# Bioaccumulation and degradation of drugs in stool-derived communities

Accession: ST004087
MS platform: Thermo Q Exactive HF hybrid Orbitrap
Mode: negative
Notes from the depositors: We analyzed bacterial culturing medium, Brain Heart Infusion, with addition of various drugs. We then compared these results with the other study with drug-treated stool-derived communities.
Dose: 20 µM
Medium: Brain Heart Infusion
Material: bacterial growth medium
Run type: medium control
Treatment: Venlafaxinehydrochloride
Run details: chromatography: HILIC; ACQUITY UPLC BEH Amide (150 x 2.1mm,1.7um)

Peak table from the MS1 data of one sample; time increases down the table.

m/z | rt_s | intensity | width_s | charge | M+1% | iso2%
209.066 | 44 | 4.0e5 | 3 | - | - | -
268.060 | 44 | 3.5e5 | 3 | - | - | -
152.035 | 44 | 2.6e5 | 6 | - | - | -
112.040 | 44 | 2.2e5 | 3 | - | - | -
170.045 | 44 | 1.9e5 | 7 | - | - | -
254.013 | 44 | 1.7e5 | 4 | - | - | -
385.188 | 44 | 1.4e5 | 6 | - | - | -
125.035 | 45 | 5.0e5 | 4 | - | - | -
243.099 | 45 | 3.9e5 | 7 | - | - | -
210.077 | 45 | 3.2e5 | 6 | - | - | -
184.097 | 45 | 3.2e5 | 4 | - | - | -
286.120 | 45 | 2.9e5 | 6 | - | - | -
332.125 | 45 | 2.6e5 | 6 | - | - | -
342.172 | 45 | 2.4e5 | 3 | - | - | -
190.017 | 45 | 2.3e5 | 6 | - | - | -
277.184 | 45 | 2.3e5 | 7 | - | - | -
249.098 | 45 | 2.1e5 | 3 | - | - | -
368.219 | 45 | 1.5e5 | 12 | - | - | -
345.921 | 45 | 1.4e5 | 3 | - | - | -
250.072 | 45 | 7.3e5 | 5 | 1 | 14 | -
71.013 | 45 | 5.1e5 | 4 | - | - | -
290.034 | 45 | 3.9e5 | 4 | - | - | -
233.028 | 45 | 1.8e5 | 3 | - | - | -
91.054 | 45 | 1.7e5 | 6 | - | - | -
119.034 | 46 | 1.4e6 | 4 | - | - | -
183.038 | 46 | 8.8e5 | 2 | - | - | -
246.067 | 46 | 6.4e5 | 3 | - | - | -
303.125 | 46 | 4.2e5 | 3 | - | - | -
386.198 | 46 | 2.3e5 | 3 | - | - | -
209.093 | 46 | 1.4e5 | 5 | - | - | -
371.182 | 46 | 1.3e5 | 3 | - | - | -
163.039 | 46 | 1.5e6 | 5 | - | - | -
250.108 | 46 | 9.3e5 | 4 | 1 | 14 | -
245.093 | 46 | 6.5e5 | 3 | - | - | -
216.930 | 46 | 4.0e5 | 3 | - | - | -
155.011 | 46 | 3.6e5 | 4 | - | - | -
303.084 | 46 | 3.1e5 | 5 | - | - | -
127.000 | 46 | 2.7e5 | 6 | - | - | -
230.960 | 46 | 2.5e5 | 2 | - | - | -
129.030 | 46 | 2.1e5 | 2 | - | - | -
162.085 | 46 | 2.0e5 | 5 | - | - | -
145.031 | 46 | 1.8e5 | 5 | - | - | -
289.141 | 46 | 1.8e5 | 8 | - | - | -
349.013 | 46 | 1.4e5 | 6 | - | - | -
193.054 | 46 | 1.3e5 | 8 | - | - | -
223.009 | 46 | 1.3e5 | 2 | - | - | -
253.002 | 46 | 1.3e6 | 3 | 1 | 7 | -
87.044 | 46 | 9.2e5 | 3 | - | - | -
411.103 | 46 | 3.9e5 | 3 | - | - | -
317.078 | 46 | 1.8e5 | 3 | - | - | -
213.124 | 46 | 1.3e5 | 5 | - | - | -
337.107 | 46 | 1.3e5 | 2 | - | - | -
174.077 | 47 | 1.5e6 | 3 | - | - | -
208.061 | 47 | 3.3e5 | 7 | - | - | -
173.056 | 47 | 2.8e5 | 3 | - | - | -
201.088 | 47 | 6.3e5 | 4 | - | - | -
255.135 | 47 | 5.4e5 | 6 | - | - | -
138.055 | 47 | 3.9e5 | 11 | - | - | -
496.283 | 47 | 3.1e5 | 3 | - | - | -
317.125 | 47 | 2.9e5 | 4 | - | - | -
237.040 | 47 | 2.6e5 | 5 | - | - | -
358.167 | 47 | 2.6e5 | 2 | - | - | -
233.012 | 47 | 2.2e5 | 7 | - | - | -
345.135 | 47 | 2.1e5 | 4 | - | - | -
348.170 | 47 | 1.7e5 | 3 | - | - | -
219.059 | 48 | 6.1e5 | 4 | - | - | -
366.166 | 48 | 2.9e5 | 3 | - | - | -
184.080 | 48 | 2.6e5 | 5 | - | - | -
467.097 | 48 | 2.3e5 | 4 | - | - | -
491.252 | 48 | 2.0e5 | 3 | - | - | -
245.049 | 48 | 1.3e5 | 4 | - | - | -
309.101 | 48 | 1.2e6 | 3 | - | - | -
376.157 | 48 | 8.5e5 | 4 | 1 | 24 | -
389.154 | 48 | 8.2e5 | 3 | 1 | 23 | -
232.119 | 48 | 6.9e5 | 3 | - | - | -
153.041 | 48 | 6.4e5 | 4 | - | - | -
251.070 | 48 | 6.4e5 | 6 | - | - | -
329.013 | 48 | 5.6e5 | 5 | - | - | -
156.030 | 48 | 4.9e5 | 2 | - | - | -
362.141 | 48 | 4.8e5 | 2 | 1 | 35 | -
283.007 | 48 | 4.5e5 | 5 | - | - | -
297.075 | 48 | 3.3e5 | 4 | - | - | -
189.040 | 48 | 3.2e5 | 6 | - | - | -
269.151 | 48 | 3.0e5 | 4 | - | - | -
441.168 | 48 | 2.8e5 | 4 | - | - | -
413.209 | 48 | 2.6e5 | 5 | - | - | -
246.078 | 48 | 2.6e5 | 6 | - | - | -
154.050 | 48 | 2.5e5 | 4 | - | - | -
157.050 | 48 | 2.5e5 | 2 | - | - | -
195.077 | 48 | 2.4e5 | 5 | - | - | -
370.016 | 48 | 2.3e5 | 5 | - | - | -
169.017 | 48 | 2.3e5 | 5 | - | - | -
229.083 | 48 | 2.2e5 | 4 | - | - | -
427.225 | 48 | 2.1e5 | 3 | - | - | -
221.056 | 48 | 2.0e5 | 3 | - | - | -
183.780 | 48 | 2.0e5 | 2 | - | - | -
325.012 | 48 | 1.7e5 | 5 | - | - | -
240.088 | 48 | 1.7e5 | 6 | - | - | -
285.182 | 48 | 1.7e5 | 2 | - | - | -
94.029 | 48 | 1.6e5 | 6 | - | - | -
152.071 | 48 | 1.5e5 | 4 | - | - | -
216.087 | 49 | 1.4e6 | 7 | - | - | -
374.144 | 49 | 1.2e6 | 3 | 1 | 17 | -
301.141 | 49 | 1.1e6 | 4 | 1 | 13 | -
295.109 | 49 | 7.2e5 | 2 | - | - | -
331.156 | 49 | 7.2e5 | 3 | - | - | -
328.157 | 49 | 4.6e5 | 3 | - | - | -
197.056 | 49 | 4.5e5 | 2 | - | - | -
324.010 | 49 | 4.4e5 | 3 | - | - | -
357.167 | 49 | 3.7e5 | 7 | - | - | -
227.089 | 49 | 3.5e5 | 2 | - | - | -
269.115 | 49 | 3.0e5 | 7 | - | - | -
266.115 | 49 | 2.7e5 | 4 | - | - | -
509.210 | 49 | 2.4e5 | 3 | - | - | -
260.078 | 49 | 2.4e5 | 3 | - | - | -
171.029 | 49 | 2.4e5 | 4 | - | - | -
420.182 | 49 | 2.3e5 | 4 | - | - | -
187.061 | 49 | 2.3e5 | 2 | - | - | -
354.082 | 49 | 2.0e5 | 3 | - | - | -
182.388 | 49 | 2.0e5 | 4 | - | - | -
439.257 | 49 | 1.7e5 | 7 | - | - | -
315.156 | 49 | 1.6e5 | 7 | - | - | -
150.055 | 49 | 1.5e5 | 3 | - | - | -
179.038 | 49 | 1.4e5 | 5 | - | - | -
480.172 | 49 | 1.0e6 | 3 | 1 | 25 | -
243.135 | 49 | 8.1e5 | 5 | 1 | 19 | -
194.045 | 49 | 4.6e5 | 6 | - | - | -
410.209 | 49 | 3.1e5 | 2 | - | - | -
257.078 | 49 | 3.1e5 | 4 | - | - | -
325.141 | 49 | 2.9e5 | 7 | - | - | -
184.078 | 49 | 2.9e5 | 6 | - | - | -
232.028 | 49 | 2.7e5 | 3 | - | - | -
256.950 | 49 | 2.7e5 | 4 | - | - | -
394.198 | 49 | 2.1e5 | 3 | - | - | -
214.072 | 49 | 1.9e5 | 6 | - | - | -
179.034 | 49 | 1.6e5 | 6 | - | - | -
289.121 | 49 | 1.4e5 | 13 | - | - | -
285.146 | 49 | 1.3e5 | 13 | - | - | -
110.691 | 49 | 1.3e5 | 3 | - | - | -
342.204 | 49 | 1.1e6 | 5 | - | - | -
151.006 | 49 | 7.7e5 | 5 | - | - | -
332.059 | 49 | 6.1e5 | 5 | - | - | -
425.210 | 49 | 4.7e5 | 2 | - | - | -
248.060 | 49 | 4.1e5 | 5 | - | - | -
424.225 | 49 | 3.4e5 | 2 | - | - | -
246.991 | 49 | 3.1e5 | 2 | - | - | -
271.167 | 49 | 2.6e5 | 4 | - | - | -
226.018 | 49 | 2.4e5 | 8 | - | - | -
215.054 | 49 | 2.4e5 | 2 | - | - | -
467.082 | 49 | 1.9e5 | 2 | - | - | -
72.775 | 49 | 1.8e5 | 3 | - | - | -
290.107 | 49 | 1.7e5 | 6 | - | - | -
154.087 | 49 | 1.6e5 | 5 | - | - | -
293.055 | 49 | 1.6e5 | 5 | - | - | -
72.774 | 49 | 1.6e5 | 4 | - | - | -
228.088 | 49 | 1.4e5 | 11 | - | - | -
229.119 | 50 | 1.4e6 | 6 | 1 | 15 | -
231.077 | 50 | 9.3e5 | 5 | - | - | -
287.125 | 50 | 5.6e5 | 14 | - | - | -
112.016 | 50 | 5.2e5 | 4 | - | - | -
276.113 | 50 | 3.6e5 | 8 | - | - | -
102.019 | 50 | 2.6e5 | 6 | - | - | -
149.024 | 50 | 2.4e5 | 5 | - | - | -
246.044 | 50 | 2.1e5 | 6 | - | - | -
274.130 | 50 | 1.7e5 | 10 | - | - | -
155.001 | 50 | 1.7e5 | 6 | - | - | -
316.119 | 50 | 1.7e5 | 5 | - | - | -
156.996 | 50 | 1.6e5 | 5 | - | - | -
217.091 | 50 | 1.6e5 | 7 | - | - | -
297.109 | 50 | 1.6e5 | 7 | - | - | -
381.116 | 50 | 1.3e5 | 2 | - | - | -
391.023 | 50 | 1.3e5 | 3 | - | - | -
254.067 | 50 | 6.8e5 | 3 | - | - | -
389.052 | 50 | 5.5e5 | 8 | - | - | -
425.173 | 50 | 5.4e5 | 2 | - | - | -
200.056 | 50 | 4.8e5 | 3 | - | - | -
182.028 | 50 | 3.5e5 | 9 | - | - | -
148.043 | 50 | 2.9e5 | 8 | - | - | -
247.109 | 50 | 2.6e5 | 5 | - | - | -
444.157 | 50 | 2.2e5 | 2 | - | - | -
173.002 | 50 | 1.6e5 | 8 | - | - | -
263.035 | 50 | 1.5e5 | 6 | - | - | -
359.078 | 50 | 1.4e5 | 5 | - | - | -
299.016 | 50 | 1.3e5 | 12 | - | - | -
283.130 | 51 | 6.5e5 | 11 | 1 | 17 | -
186.077 | 51 | 4.1e5 | 9 | - | - | -
173.062 | 51 | 3.6e5 | 5 | - | - | -
288.109 | 51 | 3.6e5 | 6 | - | - | -
215.067 | 51 | 3.1e5 | 4 | - | - | -
217.065 | 51 | 2.5e5 | 3 | - | - | -
80.964 | 51 | 2.1e5 | 4 | - | - | -
173.926 | 51 | 1.9e5 | 6 | - | - | -
343.207 | 51 | 1.9e5 | 5 | - | - | -
304.048 | 51 | 1.7e5 | 3 | - | - | -
456.195 | 51 | 1.6e5 | 2 | - | - | -
154.033 | 51 | 1.4e5 | 5 | - | - | -
273.146 | 51 | 1.4e5 | 4 | - | - | -
115.039 | 51 | 1.4e6 | 8 | - | - | -
303.099 | 51 | 2.8e5 | 6 | - | - | -
334.056 | 51 | 2.8e5 | 5 | - | - | -
147.031 | 51 | 1.8e5 | 4 | - | - | -
432.145 | 51 | 1.6e5 | 3 | - | - | -
119.036 | 51 | 1.4e5 | 2 | - | - | -
453.272 | 51 | 1.4e5 | 5 | - | - | -
114.019 | 51 | 8.3e5 | 4 | - | - | -
253.083 | 51 | 4.9e5 | 4 | - | - | -
262.097 | 51 | 3.3e5 | 5 | - | - | -
102.948 | 51 | 2.2e5 | 5 | - | - | -
237.088 | 51 | 2.0e5 | 5 | - | - | -
135.010 | 51 | 2.0e5 | 4 | - | - | -
432.181 | 51 | 2.0e5 | 4 | - | - | -
417.200 | 51 | 1.4e5 | 4 | - | - | -
335.127 | 51 | 1.4e5 | 8 | - | - | -
286.177 | 51 | 1.4e5 | 6 | - | - | -
325.120 | 52 | 1.0e6 | 6 | 1 | 22 | -
272.125 | 52 | 8.1e5 | 5 | - | - | -
134.046 | 52 | 7.7e5 | 6 | - | - | -
182.045 | 52 | 5.5e5 | 8 | - | - | -
129.019 | 52 | 5.0e5 | 3 | - | - | -
257.067 | 52 | 4.4e5 | 7 | - | - | -
75.008 | 52 | 2.7e5 | 6 | - | - | -
325.045 | 52 | 1.9e5 | 5 | - | - | -
241.083 | 52 | 1.3e6 | 5 | 1 | 11 | 30
143.034 | 52 | 7.1e5 | 5 | - | - | -
194.996 | 52 | 5.8e5 | 7 | - | - | -
296.082 | 52 | 4.0e5 | 5 | - | - | -
304.079 | 52 | 2.9e5 | 5 | - | - | -
601.159 | 52 | 2.4e5 | 4 | - | - | -
199.072 | 52 | 2.2e5 | 8 | - | - | -
279.057 | 52 | 2.2e5 | 6 | - | - | -
99.044 | 52 | 2.1e5 | 3 | - | - | -
239.997 | 52 | 1.9e5 | 7 | - | - | -
79.956 | 52 | 1.7e5 | 7 | - | - | -
242.093 | 52 | 1.6e5 | 4 | - | - | -
319.113 | 52 | 1.5e5 | 5 | - | - | -
137.035 | 52 | 1.5e5 | 5 | - | - | -
160.935 | 52 | 1.4e5 | 3 | - | - | -
166.982 | 52 | 1.3e5 | 5 | - | - | -
468.247 | 53 | 1.1e6 | 4 | 1 | 25 | -
169.061 | 53 | 9.0e5 | 5 | 1 | 9 | -
341.044 | 53 | 8.1e5 | 4 | 1 | 13 | -
538.210 | 53 | 6.4e5 | 3 | 1 | 29 | -
301.083 | 53 | 3.0e5 | 5 | - | - | -
127.039 | 53 | 2.8e5 | 7 | - | - | -
143.045 | 53 | 2.1e5 | 5 | - | - | -
105.016 | 53 | 1.7e5 | 4 | - | - | -
567.247 | 53 | 1.7e5 | 3 | - | - | -
357.130 | 53 | 1.3e5 | 5 | - | - | -
169.014 | 53 | 1.3e5 | 3 | - | - | -
95.024 | 53 | 1.3e5 | 4 | - | - | -
272.104 | 53 | 1.0e6 | 5 | 1 | 20 | -
227.123 | 53 | 9.3e5 | 5 | - | - | -
514.231 | 53 | 4.8e5 | 4 | 1 | 24 | -
355.076 | 53 | 3.5e5 | 4 | - | - | -
115.039 | 53 | 1.5e6 | 2 | - | - | -
260.104 | 53 | 1.2e6 | 6 | 1 | 17 | -
318.110 | 53 | 9.2e5 | 5 | - | - | -
286.141 | 53 | 9.1e5 | 6 | 1 | 12 | -
277.096 | 53 | 4.2e5 | 5 | - | - | -
168.066 | 53 | 2.1e5 | 7 | - | - | -
306.110 | 53 | 1.7e5 | 4 | - | - | -
308.081 | 53 | 1.5e5 | 6 | - | - | -
309.109 | 54 | 1.0e6 | 6 | - | - | -
482.262 | 54 | 8.4e5 | 3 | - | - | -
483.211 | 54 | 7.5e5 | 4 | 1 | 27 | -
277.060 | 54 | 6.9e5 | 6 | - | - | -
197.129 | 54 | 5.3e5 | 5 | - | - | -
386.157 | 54 | 2.6e5 | 6 | - | - | -
181.061 | 54 | 2.3e5 | 5 | - | - | -
596.331 | 54 | 1.5e5 | 4 | - | - | -
779.293 | 54 | 1.4e5 | 2 | - | - | -
181.995 | 54 | 1.3e5 | 4 | - | - | -
275.104 | 54 | 1.3e6 | 5 | - | - | -
60.279 | 54 | 5.4e5 | 5 | - | - | -
60.280 | 54 | 5.2e5 | 5 | - | - | -
171.946 | 54 | 4.8e5 | 2 | - | - | -
248.077 | 54 | 3.2e5 | 6 | - | - | -
517.230 | 54 | 2.9e5 | 3 | - | - | -
79.956 | 54 | 2.3e5 | 2 | - | - | -
204.087 | 54 | 2.3e5 | 2 | - | - | -
502.231 | 54 | 2.3e5 | 4 | - | - | -
391.184 | 54 | 1.4e5 | 5 | - | - | -
124.027 | 54 | 1.3e5 | 3 | - | - | -
321.018 | 54 | 1.3e5 | 35 | - | - | -
331.115 | 55 | 1.5e6 | 2 | 1 | 13 | -
505.230 | 55 | 9.6e5 | 4 | - | - | -
91.028 | 55 | 8.6e5 | 1 | - | - | -
219.077 | 55 | 6.6e5 | 6 | - | - | -
385.071 | 55 | 5.0e5 | 2 | - | - | -
386.114 | 55 | 3.4e5 | 3 | - | - | -
271.039 | 55 | 2.2e5 | 3 | - | - | -
477.246 | 55 | 1.6e5 | 4 | - | - | -
181.050 | 55 | 1.2e6 | 4 | - | - | -
61.987 | 55 | 1.2e6 | 8 | - | - | -
186.040 | 55 | 1.1e6 | 7 | - | - | -
245.984 | 55 | 6.8e5 | 2 | - | - | -
242.117 | 55 | 5.4e5 | 5 | - | - | -
190.076 | 55 | 5.3e5 | 2 | - | - | -
362.136 | 55 | 5.1e5 | 2 | - | - | -
159.029 | 55 | 4.9e5 | 10 | - | - | -
157.011 | 55 | 4.7e5 | 3 | - | - | -
271.095 | 55 | 4.0e5 | 4 | - | - | -
142.050 | 55 | 3.9e5 | 15 | - | - | -
181.098 | 55 | 2.9e5 | 5 | - | - | -
152.035 | 55 | 2.8e5 | 3 | - | - | -
305.023 | 55 | 2.5e5 | 3 | - | - | -
169.098 | 55 | 2.4e5 | 4 | - | - | -
223.109 | 55 | 1.8e5 | 6 | - | - | -
138.986 | 55 | 1.5e5 | 2 | - | - | -
198.077 | 56 | 1.4e6 | 4 | 1 | 14 | -
173.045 | 56 | 1.4e6 | 10 | - | - | -
330.167 | 56 | 1.3e6 | 3 | 1 | 22 | -
172.061 | 56 | 1.2e6 | 4 | - | - | -
353.135 | 56 | 1.2e6 | 4 | - | - | -
202.072 | 56 | 9.0e5 | 6 | - | - | -
94.994 | 56 | 7.2e5 | 4 | - | - | -
144.991 | 56 | 6.9e5 | 15 | - | - | -
316.151 | 56 | 6.4e5 | 3 | - | - | -
263.104 | 56 | 6.0e5 | 4 | - | - | -
99.925 | 56 | 5.3e5 | 4 | - | - | -
245.085 | 56 | 4.7e5 | 4 | - | - | -
363.141 | 56 | 4.7e5 | 2 | - | - | -
140.035 | 56 | 4.4e5 | 7 | - | - | -
182.118 | 56 | 4.1e5 | 9 | - | - | -
135.026 | 56 | 4.0e5 | 2 | - | - | -
114.024 | 56 | 3.9e5 | 4 | - | - | -
231.967 | 56 | 3.8e5 | 2 | - | - | -
122.975 | 56 | 3.6e5 | 10 | - | - | -
79.956 | 56 | 3.4e5 | 4 | - | - | -
127.000 | 56 | 3.3e5 | 4 | - | - | -
92.995 | 56 | 3.1e5 | 7 | - | - | -
198.023 | 56 | 3.0e5 | 3 | - | - | -
298.177 | 56 | 3.0e5 | 7 | - | - | -
159.007 | 56 | 3.0e5 | 3 | - | - | -
264.037 | 56 | 2.6e5 | 3 | - | - | -
269.034 | 56 | 2.5e5 | 4 | - | - | -
144.959 | 56 | 2.4e5 | 3 | - | - | -
155.951 | 56 | 2.3e5 | 2 | - | - | -
213.124 | 56 | 2.1e5 | 3 | - | - | -
355.020 | 56 | 1.9e5 | 3 | - | - | -
103.003 | 56 | 1.8e5 | 3 | - | - | -
201.038 | 56 | 1.1e6 | 3 | - | - | -
186.045 | 56 | 1.1e6 | 4 | - | - | -
232.975 | 56 | 1.0e6 | 3 | - | - | -
87.008 | 56 | 8.7e5 | 5 | - | - | -
460.230 | 56 | 8.6e5 | 3 | 1 | 29 | -
244.968 | 56 | 6.1e5 | 3 | - | - | -
156.030 | 56 | 5.5e5 | 4 | - | - | -
160.061 | 56 | 4.7e5 | 5 | - | - | -
175.061 | 56 | 4.0e5 | 5 | - | - | -
229.952 | 56 | 3.5e5 | 3 | - | - | -
128.071 | 56 | 3.3e5 | 8 | - | - | -
318.137 | 56 | 2.9e5 | 2 | - | - | -
506.233 | 56 | 2.8e5 | 4 | - | - | -
138.019 | 56 | 2.6e5 | 4 | - | - | -
130.992 | 56 | 2.3e5 | 4 | - | - | -
179.056 | 56 | 1.4e6 | 3 | - | - | -
281.099 | 56 | 1.1e6 | 4 | - | - | -
254.080 | 56 | 7.9e5 | 4 | - | - | -
332.096 | 56 | 6.7e5 | 3 | - | - | -
263.125 | 56 | 6.6e5 | 4 | - | - | -
366.177 | 56 | 6.3e5 | 3 | - | - | -
308.135 | 56 | 5.3e5 | 2 | - | - | -
80.964 | 56 | 4.7e5 | 6 | - | - | -
71.013 | 56 | 4.6e5 | 5 | - | - | -
256.077 | 56 | 3.4e5 | 4 | - | - | -
278.981 | 56 | 3.3e5 | 2 | - | - | -
315.125 | 56 | 3.2e5 | 2 | - | - | -
100.003 | 56 | 2.9e5 | 9 | - | - | -
299.079 | 56 | 2.5e5 | 6 | - | - | -
172.007 | 56 | 2.1e5 | 5 | - | - | -
337.030 | 56 | 2.1e5 | 4 | - | - | -
333.018 | 56 | 1.7e5 | 4 | - | - | -
162.982 | 56 | 1.5e5 | 4 | - | - | -
290.034 | 57 | 7.8e5 | 4 | - | - | -
258.008 | 57 | 2.8e5 | 5 | - | - | -
241.973 | 57 | 2.7e5 | 2 | - | - | -
260.970 | 57 | 1.0e6 | 5 | - | - | -
89.260 | 57 | 6.8e5 | 3 | - | - | -
229.033 | 57 | 6.7e5 | 3 | - | - | -
88.788 | 57 | 6.5e5 | 3 | - | - | -
152.986 | 57 | 3.8e5 | 7 | - | - | -
146.082 | 57 | 2.8e5 | 3 | - | - | -
316.121 | 58 | 9.8e5 | 3 | - | - | -
257.947 | 58 | 5.1e5 | 7 | - | - | -
88.040 | 58 | 4.6e5 | 5 | - | - | -
147.098 | 58 | 4.2e5 | 8 | - | - | -
302.065 | 58 | 4.2e5 | 3 | - | - | -
415.220 | 58 | 4.1e5 | 4 | - | - | -
408.168 | 58 | 3.8e5 | 3 | - | - | -
260.023 | 58 | 3.0e5 | 3 | - | - | -
118.045 | 58 | 4.9e5 | 5 | - | - | -
104.942 | 58 | 1.7e5 | 4 | - | - | -
392.204 | 58 | 9.4e5 | 4 | - | - | -
98.024 | 58 | 6.6e5 | 5 | - | - | -
265.093 | 58 | 3.1e5 | 4 | - | - | -
341.088 | 59 | 4.0e5 | 9 | - | - | -
223.020 | 59 | 2.9e5 | 11 | - | - | -
185.006 | 59 | 2.7e5 | 9 | - | - | -
132.867 | 59 | 1.6e5 | 6 | - | - | -
